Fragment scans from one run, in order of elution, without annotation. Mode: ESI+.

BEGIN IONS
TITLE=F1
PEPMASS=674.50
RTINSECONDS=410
206.981 117
389.175 88
429.089 250
595.299 109
611.264 115
616.370 168
617.275 247
633.247 166
635.259 175
644.293 117
652.310 100
653.366 132
654.200 87
654.331 895
655.333 446
656.360 999
657.255 238
657.371 451
658.338 328
661.276 205
663.167 175
666.266 92
666.838 110
668.364 295
669.354 184
670.333 531
671.327 267
672.332 999
END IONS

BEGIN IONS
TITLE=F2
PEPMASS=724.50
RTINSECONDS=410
206.983 206
389.143 295
495.089 211
511.076 214
595.291 330
617.278 999
618.285 305
642.379 309
700.442 215
701.406 251
703.298 215
703.358 342
704.221 287
704.310 323
705.159 215
709.237 218
709.406 324
710.282 616
710.320 360
711.265 326
711.379 218
712.331 217
714.373 543
715.250 253
716.280 217
719.385 696
722.337 363
722.415 440
END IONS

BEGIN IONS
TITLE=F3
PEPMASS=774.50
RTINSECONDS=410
206.980 289
429.066 216
611.279 283
617.287 427
633.256 312
649.200 219
750.446 235
753.410 260
754.377 416
755.279 260
755.386 235
756.390 286
756.511 249
757.330 223
758.226 999
759.210 655
760.213 395
761.228 576
763.345 209
764.212 805
764.449 237
765.424 713
766.440 328
767.406 606
769.352 317
771.393 370
772.380 251
772.481 199
END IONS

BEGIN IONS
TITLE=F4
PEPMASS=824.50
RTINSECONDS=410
112.894 364
206.980 602
355.067 282
356.063 303
473.162 444
595.247 311
595.304 313
602.222 524
617.283 400
656.341 272
803.264 421
803.414 546
804.460 547
806.399 547
807.246 424
807.435 999
808.407 577
810.444 786
811.395 484
811.488 304
812.383 303
813.390 303
814.398 640
815.183 364
817.404 486
820.332 304
820.385 608
821.371 518
END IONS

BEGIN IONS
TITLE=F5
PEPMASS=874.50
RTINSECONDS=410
112.893 181
206.982 333
628.456 181
748.411 199
769.328 201
852.418 320
853.400 178
853.468 176
855.267 282
856.312 176
857.356 410
860.411 321
861.349 212
861.518 999
862.274 658
862.440 177
862.521 839
863.307 483
864.269 213
865.395 177
867.087 284
868.318 213
868.409 320
869.356 249
869.463 768
870.296 178
870.392 284
872.288 178
END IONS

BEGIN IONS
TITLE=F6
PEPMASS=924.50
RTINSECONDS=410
206.984 599
429.100 343
838.490 319
852.276 322
860.348 323
889.338 329
901.916 331
902.416 414
903.452 626
904.370 956
904.615 332
905.588 912
906.272 415
907.500 377
907.895 332
908.280 873
908.425 999
908.612 332
910.205 748
912.249 916
912.418 999
912.861 252
913.232 630
918.472 835
919.362 752
920.382 418
920.450 585
922.016 335
END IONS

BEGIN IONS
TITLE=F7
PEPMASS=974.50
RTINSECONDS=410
112.896 277
206.982 298
586.679 148
617.280 151
633.259 308
901.110 183
951.065 235
951.418 235
951.514 235
951.644 235
952.144 188
952.381 564
953.419 518
956.006 188
958.222 214
958.689 330
959.513 189
960.360 236
961.910 189
962.260 189
962.802 378
964.315 143
965.443 189
967.196 999
968.347 238
971.358 190
971.517 332
972.577 880
END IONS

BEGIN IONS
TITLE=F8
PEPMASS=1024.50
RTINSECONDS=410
112.898 325
206.984 281
997.536 383
999.084 230
1002.281 307
1003.517 999
1004.202 384
1004.515 308
1004.990 539
1005.107 308
1005.316 231
1005.748 695
1005.961 231
1006.302 231
1006.442 466
1006.754 693
1007.455 231
1010.353 231
1012.219 309
1012.502 232
1013.428 232
1013.761 505
1014.107 386
1016.581 739
1017.177 696
1017.456 541
1018.452 232
1021.356 233
END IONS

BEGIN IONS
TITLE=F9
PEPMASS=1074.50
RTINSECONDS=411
112.894 295
206.980 266
511.072 276
595.305 298
862.278 269
886.796 364
990.528 384
1051.517 297
1051.617 297
1052.698 297
1054.844 793
1055.927 297
1058.696 397
1059.109 999
1059.987 298
1060.640 298
1063.468 801
1067.416 199
1068.073 452
1068.279 299
1068.662 199
1072.116 400
1072.863 300
1074.487 400
END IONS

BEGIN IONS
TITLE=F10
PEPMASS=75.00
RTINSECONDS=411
51.021 22
53.001 70
53.038 53
55.052 20
56.048 35
58.066 41
59.049 999
60.045 133
60.079 21
61.028 141
69.044 162
70.063 32
72.039 26
END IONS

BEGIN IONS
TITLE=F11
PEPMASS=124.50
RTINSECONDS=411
55.055 95
58.066 361
59.050 240
59.073 86
61.027 59
65.038 104
67.052 72
69.070 144
70.067 65
72.082 42
73.066 149
77.038 111
78.039 54
79.056 109
80.052 55
84.081 45
84.959 46
91.055 83
93.055 50
96.080 83
106.065 85
109.013 59
114.092 999
115.098 86
116.073 43
118.087 657
119.090 55
121.029 109
END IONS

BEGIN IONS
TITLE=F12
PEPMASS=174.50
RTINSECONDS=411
59.049 267
65.039 319
84.958 485
89.060 345
93.068 354
103.050 390
104.053 287
105.068 365
107.049 302
115.055 282
120.084 422
131.081 333
133.062 433
135.045 699
135.112 349
136.072 295
141.960 290
143.074 314
149.023 999
152.068 288
153.056 312
153.120 278
156.082 293
162.114 814
163.039 589
167.092 327
170.096 356
172.112 442
END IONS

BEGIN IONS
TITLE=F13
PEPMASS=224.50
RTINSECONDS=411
69.069 219
77.039 238
91.054 279
93.070 319
117.062 216
118.067 300
120.080 344
129.066 241
136.075 587
143.072 229
146.061 406
149.024 999
159.066 375
165.057 317
177.053 266
177.119 249
181.086 217
185.082 249
188.074 463
201.124 252
203.057 278
205.160 890
206.159 220
207.114 416
214.093 230
217.110 313
219.175 340
220.184 328
END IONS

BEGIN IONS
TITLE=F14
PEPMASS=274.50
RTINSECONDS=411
57.069 30
70.065 24
89.058 126
104.105 23
120.078 81
121.028 47
133.084 134
136.074 38
149.022 999
150.025 87
152.104 27
161.094 22
166.084 28
177.110 64
195.115 42
205.086 55
206.983 22
221.125 25
237.159 27
239.143 40
251.144 30
252.148 21
254.159 31
255.174 20
258.110 23
264.148 22
265.157 22
END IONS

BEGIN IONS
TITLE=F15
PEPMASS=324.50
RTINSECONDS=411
87.042 170
89.058 276
103.038 124
131.067 172
133.083 297
163.094 286
175.031 109
175.092 137
177.111 164
191.007 155
195.122 134
206.981 120
207.123 247
209.101 156
251.146 228
253.130 124
265.128 158
283.174 558
284.177 197
290.184 301
297.152 497
305.154 589
306.159 156
308.199 120
317.116 102
319.137 254
321.129 999
322.135 178
END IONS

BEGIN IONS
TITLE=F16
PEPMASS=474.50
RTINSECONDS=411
147.064 445
207.029 364
221.086 428
295.104 451
341.018 999
342.022 360
343.020 271
369.123 519
370.132 323
429.091 639
431.090 220
441.241 280
445.123 890
446.128 428
447.121 235
451.165 247
451.213 322
453.174 305
459.174 418
459.256 221
461.277 585
462.279 314
463.168 292
465.192 408
466.184 257
467.196 548
469.197 252
471.241 308
END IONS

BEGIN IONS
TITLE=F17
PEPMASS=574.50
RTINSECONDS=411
320.157 166
389.176 122
409.217 156
417.210 282
418.212 103
426.240 207
503.280 110
505.296 288
506.304 134
545.260 99
552.310 96
553.248 276
555.232 349
555.303 216
556.284 628
557.195 143
557.278 295
559.248 719
559.305 186
561.264 999
562.262 347
563.263 202
564.260 168
565.251 254
569.201 209
570.232 117
571.226 243
572.338 163
END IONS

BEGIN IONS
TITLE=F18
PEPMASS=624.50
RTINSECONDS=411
221.084 157
281.052 122
355.072 501
356.065 187
527.279 188
531.316 147
543.253 123
601.255 136
603.277 106
609.222 121
610.187 742
611.179 278
611.268 999
612.181 328
612.263 392
612.322 144
613.192 120
613.271 265
614.176 117
614.297 144
614.355 228
615.172 107
615.349 152
616.372 983
617.277 303
617.368 420
618.292 152
618.367 187
END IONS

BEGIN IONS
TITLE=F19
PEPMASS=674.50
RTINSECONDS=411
206.983 101
429.092 135
430.093 84
616.379 134
617.279 137
618.305 88
638.345 106
651.227 157
652.353 99
653.355 275
654.337 831
655.283 130
655.329 269
656.222 88
656.358 999
657.283 134
657.367 413
658.317 108
661.297 134
663.125 150
667.347 97
667.386 138
668.305 117
668.364 206
669.345 155
670.326 363
671.340 295
672.341 669
END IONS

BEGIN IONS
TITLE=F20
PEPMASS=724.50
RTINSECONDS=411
206.982 741
495.084 413
559.321 455
595.290 451
617.269 999
618.266 418
656.363 409
701.265 509
702.300 744
704.329 427
708.353 555
709.411 579
710.265 880
710.323 557
711.260 452
711.337 492
711.405 559
711.801 383
713.014 426
713.302 384
714.333 408
715.302 407
717.316 451
717.445 385
719.273 453
719.367 648
720.382 494
722.317 714
END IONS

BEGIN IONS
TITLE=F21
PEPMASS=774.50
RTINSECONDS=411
206.980 486
495.105 375
617.281 438
634.249 515
649.220 632
751.238 365
751.405 999
753.382 558
754.252 387
754.400 489
755.385 705
757.374 727
758.215 828
759.216 734
760.233 633
761.208 438
763.215 368
763.301 954
764.205 418
764.420 934
765.409 811
766.210 488
767.438 664
768.405 689
769.379 714
769.517 396
770.510 440
772.349 786
END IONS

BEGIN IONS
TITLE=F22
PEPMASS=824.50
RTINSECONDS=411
206.982 999
355.077 362
479.112 272
511.080 281
595.253 267
617.271 599
633.251 503
653.331 280
710.182 276
770.344 418
786.478 269
803.375 274
803.403 410
804.337 450
807.348 354
807.445 704
808.433 471
809.306 254
809.457 391
810.308 273
810.451 314
811.364 352
814.431 550
817.175 432
817.456 569
818.515 392
821.390 274
822.411 354
END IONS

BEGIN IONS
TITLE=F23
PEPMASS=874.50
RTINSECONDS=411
112.896 237
206.982 515
495.100 273
545.289 245
617.285 422
633.240 236
769.346 323
770.304 406
835.493 202
852.402 188
852.454 273
853.389 273
853.444 172
854.416 272
856.891 238
857.427 238
861.521 999
862.290 207
862.461 239
862.532 690
863.269 277
863.332 239
864.242 533
868.424 225
869.081 311
869.454 309
871.289 586
872.622 309
END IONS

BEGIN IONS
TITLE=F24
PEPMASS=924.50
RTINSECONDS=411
112.897 280
206.982 410
617.286 355
830.157 474
852.296 385
902.442 332
904.376 729
904.441 333
906.256 531
908.267 467
908.539 532
911.418 999
912.416 567
912.733 401
912.844 535
913.852 736
916.376 268
917.325 939
919.748 269
921.299 269
921.419 403
921.505 401
922.023 400
END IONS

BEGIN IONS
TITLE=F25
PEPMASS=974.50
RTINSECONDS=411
112.896 341
206.984 478
647.120 405
951.240 633
951.621 668
953.232 561
954.786 281
955.290 351
958.640 426
958.997 281
959.686 281
960.010 532
960.376 745
962.229 916
962.996 282
963.557 282
964.423 282
964.943 282
965.119 494
965.420 320
966.848 887
967.182 283
967.252 283
967.333 963
967.524 283
970.210 566
971.482 283
972.601 999
END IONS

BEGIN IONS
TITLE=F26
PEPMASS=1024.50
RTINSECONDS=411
206.982 343
1002.296 374
1002.452 225
1004.457 187
1004.605 187
1005.518 187
1005.768 207
1006.079 208
1006.429 377
1006.764 999
1007.279 413
1010.143 341
1011.436 226
1011.770 263
1013.431 227
1013.788 339
1014.727 301
1016.539 226
1016.943 226
1017.231 302
1018.757 171
1019.437 435
1020.422 264
1020.774 264
1021.076 302
1021.808 189
1022.751 340
END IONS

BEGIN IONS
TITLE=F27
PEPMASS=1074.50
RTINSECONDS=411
112.894 175
206.982 284
988.822 206
1014.440 209
1034.791 211
1050.912 425
1051.262 213
1052.300 213
1053.088 213
1054.995 213
1058.126 213
1058.576 213
1059.523 214
1061.408 695
1063.447 999
1064.014 404
1064.304 374
1064.438 268
1068.090 268
1068.446 322
1068.900 536
1069.106 215
1069.490 297
1070.399 406
1070.764 322
END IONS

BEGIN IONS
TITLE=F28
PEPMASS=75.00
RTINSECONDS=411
50.016 27
53.004 59
57.058 32
58.031 36
58.066 56
59.050 999
60.051 125
60.080 33
60.989 22
61.028 22
61.040 137
65.040 34
69.045 139
70.066 48
72.042 40
72.083 20
END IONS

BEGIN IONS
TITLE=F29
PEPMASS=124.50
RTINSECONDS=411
51.022 30
55.054 91
56.051 36
58.066 263
59.049 217
59.074 70
65.040 81
69.071 112
70.065 50
72.081 59
73.066 42
77.039 50
79.055 111
84.043 40
84.960 46
91.055 48
93.064 38
96.082 70
97.067 51
111.079 33
114.092 999
115.051 32
115.094 70
118.087 559
119.091 37
121.031 50
122.038 29
122.097 29
END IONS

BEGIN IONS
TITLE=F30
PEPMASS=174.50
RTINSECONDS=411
88.018 190
91.054 313
107.051 218
109.064 226
120.080 415
121.029 184
128.058 256
129.072 231
133.060 310
135.045 694
135.098 254
139.110 231
145.100 202
146.059 299
147.050 210
149.020 756
150.024 196
152.137 251
158.092 182
160.095 267
161.058 213
162.054 187
162.112 999
163.040 650
163.116 214
165.073 215
169.084 198
170.095 408
END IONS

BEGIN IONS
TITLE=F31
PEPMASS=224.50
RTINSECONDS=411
69.071 159
91.052 181
93.069 219
117.058 213
118.063 221
120.081 317
129.070 191
136.075 338
145.098 168
146.059 208
149.022 999
159.066 237
165.053 254
173.081 184
175.031 177
177.054 178
188.074 327
189.061 171
203.053 162
203.138 226
205.158 684
207.113 403
209.147 280
214.088 265
217.107 299
217.175 169
219.173 288
220.180 312
END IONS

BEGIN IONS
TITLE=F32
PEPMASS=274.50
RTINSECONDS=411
57.068 32
89.058 77
120.080 44
121.027 33
124.999 21
133.083 103
136.072 39
149.022 999
150.025 112
151.027 20
152.107 25
177.110 72
195.117 26
201.046 20
205.086 103
221.124 43
237.158 26
239.144 44
253.158 24
254.160 26
255.172 31
258.114 24
259.105 35
261.125 42
265.152 44
270.276 29
271.194 21
END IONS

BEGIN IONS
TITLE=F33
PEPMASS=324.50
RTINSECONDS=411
87.044 166
89.060 253
103.041 157
131.070 126
133.086 400
163.097 339
175.035 160
175.097 146
177.111 190
191.010 187
207.124 268
209.102 130
251.151 177
265.134 117
275.113 124
283.179 595
284.177 175
290.188 361
297.155 375
305.105 87
305.160 546
306.163 108
308.201 131
311.138 89
319.139 277
320.134 106
321.134 999
322.132 121
END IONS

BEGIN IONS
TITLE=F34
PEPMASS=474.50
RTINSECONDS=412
73.045 201
133.083 223
147.064 481
149.044 190
175.030 251
191.005 294
207.032 508
221.084 373
281.053 452
295.106 215
324.989 212
341.019 999
342.018 218
343.013 239
344.018 175
369.118 350
397.208 218
429.085 299
430.090 181
445.120 600
446.115 440
447.121 184
451.196 555
461.282 342
462.148 227
462.246 212
465.183 507
467.185 574
END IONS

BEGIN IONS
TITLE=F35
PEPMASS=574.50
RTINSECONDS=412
237.137 189
320.164 332
409.227 251
417.215 565
418.215 126
426.247 287
505.304 241
506.309 138
521.292 126
543.254 179
553.251 152
555.231 282
555.304 320
556.295 799
557.204 119
557.291 410
558.309 182
559.251 805
560.264 239
561.271 999
562.278 204
563.279 120
565.268 244
567.236 113
569.219 278
571.225 176
572.262 117
572.339 190
END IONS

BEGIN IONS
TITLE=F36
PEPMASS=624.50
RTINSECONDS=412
206.985 102
221.084 92
281.048 79
355.069 314
356.079 80
357.065 82
531.320 150
543.266 106
594.247 149
598.359 109
601.249 198
606.354 90
610.185 495
610.322 100
611.183 215
611.268 999
612.188 214
612.278 328
613.197 166
613.268 122
614.355 252
615.242 174
615.359 93
616.370 867
617.275 276
617.373 385
618.310 169
618.375 101
END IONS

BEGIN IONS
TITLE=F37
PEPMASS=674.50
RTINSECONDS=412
206.981 178
341.015 113
355.074 102
429.088 154
430.092 95
527.284 136
616.372 159
618.282 127
633.273 137
634.262 103
651.211 92
652.326 168
653.359 148
654.336 999
655.329 380
656.358 873
657.109 118
657.358 368
658.351 249
659.300 147
661.318 119
662.360 110
667.359 148
669.344 153
670.341 397
671.283 111
671.324 183
672.341 526
END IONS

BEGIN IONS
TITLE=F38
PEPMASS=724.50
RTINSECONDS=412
206.980 288
495.105 193
561.170 284
581.236 190
617.270 999
638.352 200
700.379 198
701.253 279
701.327 280
702.324 399
703.281 219
706.378 310
707.186 211
707.429 358
708.341 743
710.257 312
710.821 200
711.283 342
711.824 200
713.375 261
715.278 221
716.395 251
717.318 587
717.412 282
719.373 578
720.386 374
721.979 292
722.315 325
END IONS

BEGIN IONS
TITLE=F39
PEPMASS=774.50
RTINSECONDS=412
206.985 629
281.050 503
495.103 519
595.288 400
602.293 330
611.270 332
617.272 337
633.261 908
634.261 359
725.447 322
750.443 719
751.255 368
751.446 431
753.021 369
755.344 328
755.390 370
757.349 601
758.218 784
759.225 519
760.218 477
761.215 517
764.449 999
765.436 646
766.434 977
767.408 584
767.446 437
769.339 375
769.433 333
END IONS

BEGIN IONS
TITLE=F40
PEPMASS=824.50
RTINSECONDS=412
206.981 417
355.069 344
495.124 380
602.205 315
617.294 586
656.362 383
745.413 440
765.434 295
800.792 362
801.303 484
801.430 999
802.345 241
807.336 242
808.413 458
809.301 364
810.320 485
811.173 364
811.467 485
812.232 243
813.472 243
814.402 426
815.166 365
815.451 730
815.788 243
815.882 243
816.353 276
817.182 609
821.225 488
END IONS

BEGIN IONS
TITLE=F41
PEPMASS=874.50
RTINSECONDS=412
112.899 277
206.982 685
617.275 288
618.289 266
663.125 277
706.353 379
760.367 245
769.308 543
822.276 255
852.443 995
853.188 312
853.433 733
854.455 624
856.487 260
856.520 260
857.881 313
859.834 313
861.296 447
861.523 736
861.575 575
862.262 999
862.540 261
863.266 732
864.345 263
867.553 263
868.406 765
869.272 367
870.389 368
END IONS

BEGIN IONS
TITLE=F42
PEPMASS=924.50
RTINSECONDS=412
206.986 515
355.072 328
595.292 297
617.280 346
633.252 374
801.276 392
862.291 457
900.560 260
903.281 728
905.508 524
905.884 472
906.232 312
907.548 235
908.283 235
908.424 473
911.890 418
912.406 261
914.416 419
915.087 471
915.976 471
917.421 262
918.495 315
919.801 210
920.375 999
921.411 342
922.016 368
922.248 319
922.956 368
END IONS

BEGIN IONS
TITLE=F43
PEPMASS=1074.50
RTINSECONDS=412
206.979 269
633.245 170
878.281 220
971.351 185
977.276 186
1050.698 192
1051.083 193
1051.518 144
1053.470 145
1053.691 219
1054.275 146
1054.488 145
1054.877 434
1055.382 193
1055.501 193
1056.543 145
1061.304 145
1063.454 999
1064.458 561
1065.499 339
1066.509 291
1068.078 146
1068.249 485
1068.618 194
1070.811 291
1071.121 416
1071.778 194
1072.656 195
END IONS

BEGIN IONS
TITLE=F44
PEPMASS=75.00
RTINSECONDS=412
53.000 139
53.037 52
56.050 30
58.026 40
59.023 57
59.048 999
60.046 76
60.058 24
61.028 52
61.038 45
65.038 29
69.042 115
70.055 37
72.046 34
73.059 57
END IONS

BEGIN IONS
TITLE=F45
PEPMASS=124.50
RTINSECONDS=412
51.023 66
55.017 51
55.055 92
58.066 395
59.049 269
59.072 107
61.032 52
65.039 130
67.053 75
69.070 86
70.067 69
72.080 96
73.065 110
77.040 89
78.041 55
79.056 130
81.070 80
91.054 81
93.060 60
96.083 79
108.083 57
109.009 53
114.091 999
115.095 145
118.086 567
119.089 48
120.083 45
121.030 71
END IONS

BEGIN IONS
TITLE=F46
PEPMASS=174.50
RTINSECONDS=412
69.067 131
72.043 227
73.064 217
84.958 162
103.038 169
105.033 166
105.069 144
107.048 163
114.051 220
114.088 192
115.054 131
120.080 272
121.026 150
133.064 309
135.042 352
135.099 162
141.060 130
148.054 145
149.020 569
152.068 140
153.085 135
154.078 152
155.068 142
160.096 172
161.101 178
162.110 999
163.039 212
163.120 224
END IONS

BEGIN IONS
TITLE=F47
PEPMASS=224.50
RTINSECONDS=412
69.068 140
118.062 153
120.078 318
121.028 133
126.089 136
129.066 137
136.073 379
144.082 193
146.056 377
149.021 999
159.066 244
161.104 168
165.052 615
175.035 165
175.131 137
188.070 731
191.007 217
203.142 241
205.157 937
206.162 127
207.107 266
208.127 128
211.149 175
214.086 129
215.083 152
217.106 142
219.172 203
220.178 373
END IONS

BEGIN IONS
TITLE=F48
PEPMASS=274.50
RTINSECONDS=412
57.070 32
89.060 48
120.081 42
121.027 34
133.085 103
136.073 51
149.022 999
150.025 117
166.085 51
177.112 70
195.118 26
203.107 32
205.087 135
206.980 32
221.126 40
223.083 25
237.156 29
239.151 75
247.146 32
253.165 49
254.167 33
255.171 42
258.109 41
261.135 47
263.148 29
265.156 37
270.276 39
271.196 25
END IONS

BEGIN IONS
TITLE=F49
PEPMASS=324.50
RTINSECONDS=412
89.060 340
103.040 172
131.070 180
133.086 380
163.096 378
175.034 189
175.095 145
177.112 135
191.008 306
191.088 123
195.123 167
207.122 262
209.106 198
223.144 118
239.148 134
251.150 194
265.148 157
283.175 509
284.176 201
290.185 345
297.153 300
303.124 126
305.158 630
308.200 280
319.136 214
320.144 160
321.130 999
322.133 214
END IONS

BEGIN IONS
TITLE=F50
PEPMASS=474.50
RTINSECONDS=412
191.006 310
206.978 242
221.082 435
295.100 306
341.014 786
342.020 301
369.117 537
429.087 771
430.095 259
431.087 231
445.117 999
446.116 316
447.117 288
451.154 334
451.199 296
453.140 214
453.183 270
457.253 285
459.173 427
459.255 205
461.274 820
462.143 293
462.274 216
463.167 245
465.173 751
466.174 226
467.184 583
469.175 260
END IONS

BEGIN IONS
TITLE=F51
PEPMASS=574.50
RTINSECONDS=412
206.982 91
316.175 98
320.160 155
409.216 166
417.215 387
426.249 162
448.231 109
505.310 214
506.316 92
521.304 99
543.267 109
551.215 137
553.244 113
554.230 96
555.231 276
555.308 243
556.292 682
557.290 374
558.294 142
559.259 910
560.267 292
561.272 999
562.275 365
563.274 164
565.256 189
569.212 215
571.234 218
572.348 216
END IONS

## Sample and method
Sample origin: Homo sapiens
Instrument: TripleTOF 5600+
Clinical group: NASH without carcinoma
Material: serum
Method: SWATH positive mode
Title: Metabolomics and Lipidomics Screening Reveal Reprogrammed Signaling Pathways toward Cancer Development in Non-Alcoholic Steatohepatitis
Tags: NASH, HCC, Cancer, Metabolomics
